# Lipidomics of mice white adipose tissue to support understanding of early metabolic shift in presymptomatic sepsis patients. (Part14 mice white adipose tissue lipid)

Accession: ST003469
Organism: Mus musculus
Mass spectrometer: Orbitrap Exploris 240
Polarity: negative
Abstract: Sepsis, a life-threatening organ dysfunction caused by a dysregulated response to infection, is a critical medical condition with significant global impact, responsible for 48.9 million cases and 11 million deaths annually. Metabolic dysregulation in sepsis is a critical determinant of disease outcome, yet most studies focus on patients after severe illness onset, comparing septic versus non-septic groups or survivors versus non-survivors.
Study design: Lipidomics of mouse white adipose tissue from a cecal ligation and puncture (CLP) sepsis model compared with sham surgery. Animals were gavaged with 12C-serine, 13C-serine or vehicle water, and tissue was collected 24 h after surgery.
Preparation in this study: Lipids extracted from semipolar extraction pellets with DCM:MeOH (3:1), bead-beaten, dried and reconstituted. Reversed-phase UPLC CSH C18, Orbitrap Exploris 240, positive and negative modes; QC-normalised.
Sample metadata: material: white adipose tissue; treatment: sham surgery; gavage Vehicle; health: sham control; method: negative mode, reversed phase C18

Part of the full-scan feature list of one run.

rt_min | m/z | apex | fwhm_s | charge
3.24 | 680.057 | 5.5e5 | 6 | 1
3.24 | 502.138 | 4.0e5 | 15 | -
3.24 | 229.921 | 3.4e5 | 15 | -
3.25 | 593.122 | 1.0e6 | 4 | 1
3.25 | 201.071 | 3.7e5 | 3 | -
3.25 | 491.359 | 2.3e5 | 4 | -
3.25 | 516.147 | 2.2e5 | 7 | -
3.25 | 299.002 | 2.2e5 | 14 | -
3.25 | 492.109 | 1.8e5 | 14 | -
3.25 | 456.862 | 1.8e5 | 7 | -
3.25 | 346.018 | 1.6e5 | 9 | -
3.26 | 491.090 | 9.3e5 | 3 | 1
3.26 | 249.978 | 7.9e5 | 7 | -
3.26 | 210.950 | 7.2e5 | 12 | -
3.26 | 493.242 | 6.6e5 | 11 | 1
3.26 | 221.025 | 6.2e5 | 9 | -
3.26 | 440.889 | 5.1e5 | 14 | -
3.26 | 203.074 | 4.9e5 | 4 | -
3.26 | 229.874 | 4.0e5 | 10 | -
3.26 | 446.238 | 3.7e5 | 6 | -
3.26 | 680.381 | 3.6e5 | 4 | 1
3.26 | 671.486 | 3.5e5 | 3 | -
3.26 | 370.181 | 3.3e5 | 5 | -
3.26 | 508.876 | 2.5e5 | 15 | -
3.26 | 227.495 | 2.3e5 | 4 | -
3.26 | 219.892 | 2.2e5 | 14 | -
3.27 | 456.131 | 8.6e5 | 6 | -
3.27 | 235.926 | 8.2e5 | 7 | -
3.27 | 256.955 | 7.1e5 | 12 | -
3.27 | 239.949 | 6.4e5 | 7 | -
3.27 | 528.171 | 5.3e5 | 3 | 1
3.27 | 225.897 | 4.4e5 | 12 | -
3.27 | 670.353 | 4.2e5 | 4 | 1
3.27 | 371.066 | 3.5e5 | 12 | -
3.27 | 504.135 | 3.0e5 | 9 | -
3.27 | 419.049 | 2.5e5 | 4 | -
3.27 | 239.903 | 2.1e5 | 11 | -
3.27 | 523.138 | 2.0e5 | 7 | -
3.27 | 433.871 | 2.0e5 | 5 | -
3.27 | 570.846 | 1.9e5 | 10 | -
3.27 | 444.105 | 1.7e5 | 9 | -
3.27 | 241.946 | 1.7e5 | 9 | -
3.27 | 271.921 | 1.6e5 | 14 | -
3.28 | 595.101 | 7.4e5 | 4 | 1
3.28 | 458.128 | 5.5e5 | 5 | -
3.28 | 217.866 | 4.8e5 | 14 | -
3.28 | 466.160 | 3.6e5 | 7 | -
3.28 | 512.166 | 3.2e5 | 10 | -
3.28 | 522.195 | 2.6e5 | 5 | -
3.28 | 455.135 | 2.4e5 | 4 | -
3.28 | 342.186 | 2.3e5 | 3 | -
3.28 | 627.268 | 2.0e5 | 3 | -
3.29 | 745.118 | 8.4e5 | 4 | 1
3.29 | 224.027 | 4.6e5 | 4 | -
3.29 | 225.025 | 3.7e5 | 4 | -
3.29 | 365.884 | 2.3e5 | 11 | -
3.29 | 225.008 | 2.1e5 | 7 | -
3.29 | 519.103 | 2.0e5 | 3 | -
3.30 | 655.068 | 4.5e5 | 4 | 1
3.30 | 645.131 | 2.9e5 | 2 | -
3.31 | 542.142 | 3.4e5 | 4 | 1
3.31 | 257.819 | 2.2e5 | 14 | -
3.32 | 219.845 | 9.3e5 | 14 | -
3.32 | 221.842 | 6.7e5 | 13 | -
3.32 | 261.892 | 2.2e5 | 13 | -
3.32 | 255.822 | 2.0e5 | 29 | -
3.32 | 468.105 | 1.9e5 | 3 | -
3.32 | 552.171 | 1.8e5 | 4 | -
3.32 | 507.121 | 1.6e5 | 7 | -
3.32 | 470.102 | 1.6e5 | 3 | -
3.34 | 821.116 | 7.6e5 | 5 | 1
3.35 | 803.106 | 3.9e5 | 4 | 1
3.35 | 531.275 | 2.8e5 | 4 | 1
3.35 | 523.060 | 1.9e5 | 3 | -
3.35 | 527.301 | 1.6e5 | 3 | -
3.36 | 540.171 | 9.7e5 | 4 | 1
3.36 | 707.076 | 7.5e5 | 3 | 1
3.36 | 459.313 | 7.4e5 | 4 | 1
3.36 | 734.097 | 4.8e5 | 3 | 1
3.36 | 534.136 | 4.6e5 | 4 | -
3.36 | 805.993 | 4.5e5 | 4 | 1
3.36 | 205.840 | 4.4e5 | 14 | -
3.36 | 473.251 | 2.3e5 | 4 | 1
3.36 | 584.178 | 2.2e5 | 4 | 1
3.36 | 458.317 | 2.1e5 | 3 | -
3.36 | 816.021 | 2.1e5 | 4 | 1
3.36 | 575.283 | 2.1e5 | 3 | 1
3.36 | 795.964 | 1.9e5 | 3 | 1
3.36 | 482.147 | 1.7e5 | 4 | -
3.37 | 574.150 | 1.8e5 | 4 | 1
3.40 | 680.057 | 1.9e5 | 4 | -
3.41 | 207.837 | 4.6e5 | 30 | -
3.41 | 670.028 | 3.2e5 | 5 | 1
3.41 | 341.049 | 1.8e5 | 7 | -
3.42 | 640.036 | 5.0e5 | 3 | 1
3.42 | 621.111 | 4.2e5 | 4 | 1
3.42 | 630.007 | 3.1e5 | 3 | 1
3.42 | 650.066 | 1.7e5 | 3 | 1
3.45 | 744.045 | 1.2e6 | 5 | 1
3.45 | 754.075 | 8.4e5 | 5 | 1
3.45 | 734.020 | 5.7e5 | 3 | 1
3.45 | 297.047 | 5.5e5 | 4 | -
3.45 | 824.042 | 2.3e5 | 4 | -
3.45 | 797.009 | 1.7e5 | 3 | -
3.46 | 1276.185 | 1.3e6 | 3 | 1
3.46 | 560.372 | 1.2e6 | 5 | 1
3.46 | 203.087 | 1.0e6 | 4 | -
3.46 | 770.107 | 2.8e5 | 4 | -
3.46 | 1205.260 | 2.6e5 | 3 | -
3.46 | 769.032 | 2.4e5 | 3 | -
3.46 | 670.424 | 2.4e5 | 6 | 1
3.46 | 798.006 | 2.2e5 | 3 | -
3.46 | 701.103 | 2.0e5 | 3 | -
3.46 | 1209.256 | 1.6e5 | 3 | -
3.47 | 639.127 | 6.2e5 | 5 | -
3.47 | 203.074 | 4.3e5 | 5 | -
3.47 | 589.069 | 3.9e5 | 3 | -
3.47 | 683.134 | 3.7e5 | 4 | 1
3.47 | 1223.272 | 3.7e5 | 3 | 1
3.47 | 771.110 | 3.5e5 | 3 | 1
3.47 | 744.140 | 3.3e5 | 3 | 1
3.47 | 1206.262 | 3.2e5 | 3 | 1
3.47 | 743.139 | 3.0e5 | 3 | -
3.47 | 1115.212 | 3.0e5 | 3 | 1
3.47 | 806.038 | 2.9e5 | 3 | 1
3.47 | 696.149 | 2.8e5 | 4 | -
3.47 | 590.070 | 2.5e5 | 3 | -
3.47 | 201.071 | 2.2e5 | 5 | -
3.47 | 539.093 | 2.2e5 | 3 | -
3.47 | 701.026 | 2.2e5 | 3 | -
3.47 | 645.130 | 1.8e5 | 5 | -
3.47 | 777.084 | 1.6e5 | 3 | -
3.48 | 641.103 | 6.6e5 | 5 | 1
3.48 | 449.043 | 4.3e5 | 4 | 1
3.48 | 640.128 | 4.1e5 | 5 | -
3.48 | 670.117 | 2.5e5 | 7 | -
3.48 | 505.052 | 2.4e5 | 5 | -
3.48 | 227.494 | 1.7e5 | 5 | -
3.49 | 595.099 | 7.1e5 | 4 | 1
3.49 | 600.165 | 6.1e5 | 5 | 1
3.49 | 530.142 | 4.9e5 | 7 | 1
3.49 | 494.105 | 2.3e5 | 13 | -
3.49 | 534.136 | 2.1e5 | 2 | -
3.49 | 209.834 | 1.8e5 | 29 | -
3.50 | 459.313 | 2.1e5 | 7 | -
3.51 | 557.291 | 1.3e6 | 5 | 1
3.51 | 610.194 | 1.2e6 | 4 | 1
3.51 | 484.332 | 9.2e5 | 5 | -
3.51 | 215.868 | 7.2e5 | 14 | -
3.51 | 601.298 | 7.2e5 | 5 | 1
3.51 | 553.317 | 6.8e5 | 5 | 1
3.51 | 620.223 | 4.6e5 | 4 | 1
3.51 | 475.300 | 4.3e5 | 5 | 1
3.51 | 229.921 | 4.0e5 | 14 | -
3.51 | 609.197 | 3.4e5 | 4 | -
3.51 | 570.181 | 3.2e5 | 5 | 1
3.51 | 554.163 | 2.8e5 | 5 | 1
3.51 | 231.917 | 2.5e5 | 15 | -
3.51 | 579.070 | 2.4e5 | 3 | -
3.51 | 960.513 | 2.2e5 | 3 | -
3.51 | 604.159 | 2.2e5 | 5 | -
3.51 | 669.120 | 1.9e5 | 3 | -
3.51 | 962.508 | 1.8e5 | 3 | -
3.51 | 227.894 | 1.7e5 | 10 | -
3.51 | 552.320 | 1.6e5 | 4 | -
3.51 | 907.609 | 1.6e5 | 3 | -
3.52 | 661.135 | 3.5e5 | 6 | 1
3.52 | 579.164 | 2.9e5 | 6 | 1
3.52 | 564.190 | 2.7e5 | 5 | -
3.52 | 600.301 | 1.8e5 | 3 | -
3.52 | 495.242 | 1.7e5 | 3 | -
3.52 | 524.244 | 1.7e5 | 3 | -
3.52 | 614.188 | 1.6e5 | 3 | -
3.53 | 785.092 | 1.1e6 | 3 | 1
3.53 | 731.065 | 6.3e5 | 4 | 1
3.53 | 770.016 | 5.7e5 | 3 | 1
3.53 | 734.098 | 3.9e5 | 3 | 1
3.53 | 759.987 | 3.8e5 | 4 | 1
3.53 | 741.062 | 2.6e5 | 4 | -
3.53 | 742.063 | 2.3e5 | 3 | 1
3.53 | 599.169 | 1.6e5 | 5 | -
3.54 | 540.169 | 2.4e5 | 8 | 1
3.55 | 492.109 | 1.9e5 | 13 | -
3.56 | 489.111 | 5.1e5 | 4 | 1
3.56 | 821.115 | 4.3e5 | 5 | 1
3.56 | 803.105 | 2.4e5 | 5 | 1
3.57 | 700.002 | 3.3e5 | 4 | 1
3.57 | 461.250 | 2.9e5 | 5 | 1
3.57 | 681.078 | 2.8e5 | 3 | 1
3.57 | 470.146 | 2.1e5 | 5 | 1
3.57 | 710.031 | 2.0e5 | 4 | 1
3.59 | 462.115 | 2.0e5 | 6 | 1
3.59 | 460.118 | 1.8e5 | 5 | -
3.60 | 590.259 | 2.9e5 | 4 | 1
3.60 | 626.235 | 2.0e5 | 3 | 1
3.62 | 487.345 | 5.2e5 | 4 | 1
3.62 | 568.204 | 4.7e5 | 4 | 1
3.62 | 562.168 | 4.2e5 | 4 | 1
3.62 | 602.182 | 2.0e5 | 4 | 1
3.62 | 612.212 | 2.0e5 | 4 | 1
3.62 | 603.314 | 1.7e5 | 4 | 1
3.65 | 566.187 | 3.4e5 | 3 | -
3.66 | 558.153 | 5.1e5 | 3 | 1
3.66 | 568.182 | 1.8e5 | 3 | 1
3.67 | 261.892 | 2.1e5 | 13 | -
3.67 | 341.049 | 1.6e5 | 10 | -
3.69 | 640.036 | 2.8e5 | 7 | 1
3.69 | 621.111 | 2.8e5 | 3 | 1
3.72 | 816.070 | 5.1e5 | 8 | -
3.72 | 826.101 | 3.1e5 | 7 | -
3.72 | 888.050 | 2.5e5 | 6 | -
3.72 | 843.149 | 2.5e5 | 7 | -
3.72 | 708.461 | 2.1e5 | 5 | -
3.73 | 846.011 | 1.2e6 | 7 | 1
3.73 | 869.050 | 6.5e5 | 8 | -
3.73 | 878.077 | 5.6e5 | 7 | 1
3.73 | 806.041 | 4.9e5 | 7 | -
3.73 | 850.125 | 4.3e5 | 5 | 1
3.73 | 317.072 | 3.6e5 | 3 | -
3.73 | 773.143 | 3.4e5 | 7 | -
3.73 | 849.123 | 3.4e5 | 7 | -
3.73 | 433.102 | 2.8e5 | 6 | -
3.73 | 538.411 | 2.8e5 | 3 | -
3.73 | 815.153 | 2.2e5 | 7 | -
3.74 | 225.025 | 1.0e6 | 4 | -
3.74 | 870.047 | 9.1e5 | 7 | 1
3.74 | 298.047 | 8.1e5 | 5 | -
3.74 | 203.074 | 6.8e5 | 4 | -
3.74 | 832.093 | 5.7e5 | 7 | -
3.74 | 773.068 | 4.7e5 | 3 | 1
3.74 | 754.177 | 4.4e5 | 5 | -
3.74 | 201.071 | 4.2e5 | 3 | -
3.74 | 709.169 | 3.8e5 | 5 | -
3.74 | 763.156 | 3.8e5 | 4 | 1
3.74 | 756.482 | 3.8e5 | 5 | -
3.74 | 562.388 | 3.5e5 | 3 | -
3.74 | 731.067 | 3.2e5 | 3 | 1
3.74 | 800.092 | 2.9e5 | 5 | -
3.74 | 814.100 | 2.6e5 | 4 | -
3.74 | 812.102 | 2.6e5 | 5 | -
3.74 | 624.425 | 2.4e5 | 5 | -
3.74 | 579.070 | 2.1e5 | 4 | -
3.74 | 864.072 | 2.0e5 | 7 | -
3.74 | 800.104 | 1.8e5 | 3 | -
3.74 | 853.049 | 1.6e5 | 7 | -
3.75 | 746.168 | 9.8e5 | 5 | 1
3.75 | 844.014 | 8.3e5 | 8 | 1
3.75 | 783.098 | 5.6e5 | 5 | 1
3.75 | 710.170 | 5.0e5 | 3 | -
3.75 | 841.172 | 4.8e5 | 5 | -
3.75 | 507.121 | 4.7e5 | 5 | 1
3.75 | 896.083 | 4.2e5 | 5 | 1
3.75 | 299.044 | 3.9e5 | 5 | -
3.75 | 834.042 | 3.3e5 | 6 | 1
3.75 | 886.053 | 3.2e5 | 7 | -
3.75 | 867.128 | 3.1e5 | 5 | 1
3.75 | 771.146 | 3.0e5 | 6 | -
3.75 | 431.104 | 2.7e5 | 7 | -
3.75 | 227.494 | 2.6e5 | 5 | -
3.75 | 446.084 | 2.6e5 | 7 | -
3.75 | 248.900 | 2.2e5 | 7 | -
3.75 | 773.185 | 2.0e5 | 5 | -
3.76 | 447.064 | 1.3e6 | 5 | 1
3.76 | 357.014 | 1.1e6 | 4 | -
3.76 | 868.049 | 7.5e5 | 8 | -
3.76 | 445.084 | 4.7e5 | 5 | -
3.76 | 817.071 | 4.3e5 | 8 | -
3.76 | 849.009 | 4.3e5 | 7 | 1
3.76 | 797.165 | 3.1e5 | 6 | -
3.76 | 1418.268 | 2.4e5 | 5 | 1
3.76 | 570.846 | 2.1e5 | 5 | -
3.77 | 831.094 | 1.1e6 | 7 | -
3.77 | 804.138 | 5.7e5 | 7 | -
3.77 | 831.044 | 5.4e5 | 8 | 1
3.77 | 656.159 | 2.3e5 | 6 | -
3.78 | 1349.243 | 2.7e5 | 3 | -
3.78 | 1347.243 | 2.6e5 | 3 | -
3.78 | 1181.339 | 2.2e5 | 4 | -
3.78 | 881.076 | 2.0e5 | 7 | -
3.78 | 910.094 | 1.8e5 | 5 | -
3.78 | 677.551 | 1.8e5 | 3 | -
3.78 | 483.348 | 1.7e5 | 3 | -
3.78 | 586.387 | 1.6e5 | 3 | -
3.78 | 565.109 | 1.6e5 | 3 | -
3.79 | 443.247 | 1.1e6 | 5 | 1
3.79 | 754.076 | 1.0e6 | 5 | 1
3.79 | 669.120 | 9.8e5 | 4 | 1
3.79 | 645.130 | 5.1e5 | 4 | -
3.79 | 646.130 | 3.9e5 | 4 | -
3.79 | 647.129 | 3.6e5 | 3 | 1
3.79 | 807.043 | 2.9e5 | 8 | -
3.79 | 710.476 | 2.2e5 | 3 | -
3.79 | 1180.338 | 1.8e5 | 4 | -
3.80 | 744.047 | 1.2e6 | 4 | 1
3.80 | 725.120 | 8.6e5 | 4 | 1
3.80 | 568.112 | 5.3e5 | 6 | -
3.80 | 559.216 | 4.7e5 | 6 | 1
3.80 | 570.110 | 4.2e5 | 6 | -
3.80 | 734.018 | 3.8e5 | 3 | 1
3.80 | 737.015 | 2.0e5 | 4 | -
3.80 | 589.171 | 1.9e5 | 5 | -
3.80 | 738.014 | 1.7e5 | 3 | -
3.82 | 578.141 | 7.7e5 | 6 | 1
3.82 | 806.497 | 1.6e5 | 5 | -
3.83 | 544.157 | 3.7e5 | 3 | 1
3.83 | 473.329 | 1.9e5 | 3 | -
3.84 | 588.169 | 3.7e5 | 5 | -
3.85 | 570.174 | 4.9e5 | 10 | 1
3.85 | 580.203 | 2.1e5 | 6 | 1
3.85 | 499.345 | 2.0e5 | 5 | 1
3.87 | 341.049 | 1.6e5 | 12 | -
3.88 | 784.068 | 9.3e5 | 4 | 1
3.88 | 774.039 | 5.5e5 | 4 | 1
3.88 | 721.126 | 4.8e5 | 3 | 1
3.88 | 755.115 | 4.4e5 | 3 | 1
3.88 | 748.146 | 3.3e5 | 4 | 1
3.88 | 505.051 | 2.0e5 | 5 | 1
3.89 | 804.014 | 1.7e5 | 5 | 1
3.91 | 261.892 | 2.1e5 | 11 | -
3.92 | 299.002 | 2.1e5 | 13 | -
3.92 | 841.501 | 2.0e5 | 4 | 1
3.94 | 588.165 | 3.2e5 | 4 | 1
3.94 | 721.148 | 1.8e5 | 5 | 1
3.95 | 554.187 | 7.8e5 | 4 | 1
3.95 | 473.329 | 6.4e5 | 5 | 1
3.95 | 548.152 | 5.0e5 | 4 | 1
3.95 | 783.114 | 3.8e5 | 5 | 1
3.95 | 545.291 | 2.6e5 | 4 | 1
3.95 | 598.194 | 2.3e5 | 4 | 1
3.95 | 589.298 | 2.1e5 | 5 | 1
3.95 | 850.018 | 1.8e5 | 4 | 1
3.95 | 472.333 | 1.7e5 | 5 | -
3.96 | 719.118 | 1.8e5 | 4 | 1
3.96 | 839.989 | 1.6e5 | 3 | 1
3.97 | 680.246 | 1.6e5 | 4 | 1
3.98 | 580.179 | 2.4e5 | 3 | 1
3.98 | 570.151 | 1.9e5 | 3 | 1
3.99 | 808.513 | 2.7e5 | 5 | 1
4.01 | 671.098 | 9.3e5 | 5 | 1
4.01 | 365.884 | 1.6e5 | 58 | -
4.02 | 454.134 | 8.0e5 | 4 | 1
4.02 | 448.099 | 5.1e5 | 5 | 1
4.02 | 421.226 | 3.6e5 | 5 | 1
4.02 | 504.116 | 3.3e5 | 5 | 1
4.02 | 468.186 | 3.1e5 | 4 | 1
4.02 | 219.892 | 3.0e5 | 9 | -
4.02 | 283.264 | 2.7e5 | 3 | -
4.02 | 474.192 | 2.6e5 | 4 | 1
4.02 | 445.238 | 2.4e5 | 4 | 1
4.02 | 464.163 | 2.4e5 | 4 | -
4.02 | 447.064 | 2.1e5 | 5 | 1
4.02 | 618.299 | 2.0e5 | 3 | -
4.02 | 666.453 | 1.7e5 | 3 | -
4.02 | 646.285 | 1.7e5 | 3 | -
4.02 | 495.221 | 1.7e5 | 6 | 1
4.03 | 731.066 | 1.0e6 | 4 | 1
4.03 | 803.104 | 1.0e6 | 5 | -
4.03 | 641.107 | 9.1e5 | 5 | 1
4.03 | 804.105 | 8.6e5 | 5 | -
4.03 | 805.104 | 8.2e5 | 5 | 1
4.03 | 608.270 | 5.4e5 | 3 | 1
4.03 | 667.141 | 4.9e5 | 6 | 1
4.03 | 412.192 | 4.3e5 | 6 | 1
4.03 | 821.115 | 4.0e5 | 4 | 1
4.03 | 849.111 | 3.0e5 | 4 | 1
4.03 | 743.138 | 2.9e5 | 5 | 1
4.03 | 402.163 | 2.9e5 | 5 | 1
4.03 | 652.259 | 2.6e5 | 3 | 1
4.03 | 297.153 | 2.4e5 | 8 | 1
4.03 | 378.918 | 1.6e5 | 23 | -
4.04 | 505.051 | 7.4e5 | 5 | 1
4.04 | 383.189 | 7.0e5 | 4 | -
4.04 | 721.126 | 6.6e5 | 5 | 1
4.04 | 384.196 | 3.2e5 | 4 | -
4.04 | 642.232 | 2.9e5 | 4 | 1
4.04 | 221.889 | 2.9e5 | 10 | -
4.06 | 685.151 | 5.9e5 | 6 | 1
4.06 | 748.146 | 4.4e5 | 5 | 1
4.06 | 784.068 | 4.4e5 | 5 | 1
4.06 | 774.039 | 2.2e5 | 5 | 1
4.06 | 802.142 | 2.1e5 | 8 | -
4.07 | 725.120 | 2.2e5 | 6 | -
4.08 | 731.155 | 4.4e5 | 4 | 1
4.10 | 510.197 | 8.7e5 | 5 | 1
4.10 | 546.174 | 8.3e5 | 4 | 1
4.10 | 604.461 | 3.6e5 | 5 | 1
4.10 | 445.085 | 3.0e5 | 10 | 1
4.10 | 550.168 | 2.2e5 | 5 | 1
4.11 | 431.032 | 1.0e6 | 4 | 1
4.11 | 818.065 | 7.0e5 | 6 | 1
4.11 | 521.082 | 6.6e5 | 4 | 1
4.11 | 828.094 | 5.9e5 | 5 | 1
4.11 | 470.121 | 5.3e5 | 4 | 1
4.11 | 593.122 | 4.4e5 | 4 | 1
4.11 | 461.116 | 3.6e5 | 5 | 1
4.11 | 371.066 | 3.1e5 | 5 | 1
4.11 | 719.149 | 2.9e5 | 5 | -
4.11 | 225.025 | 2.9e5 | 4 | -
4.11 | 298.047 | 2.9e5 | 5 | -
4.11 | 721.147 | 2.0e5 | 3 | -
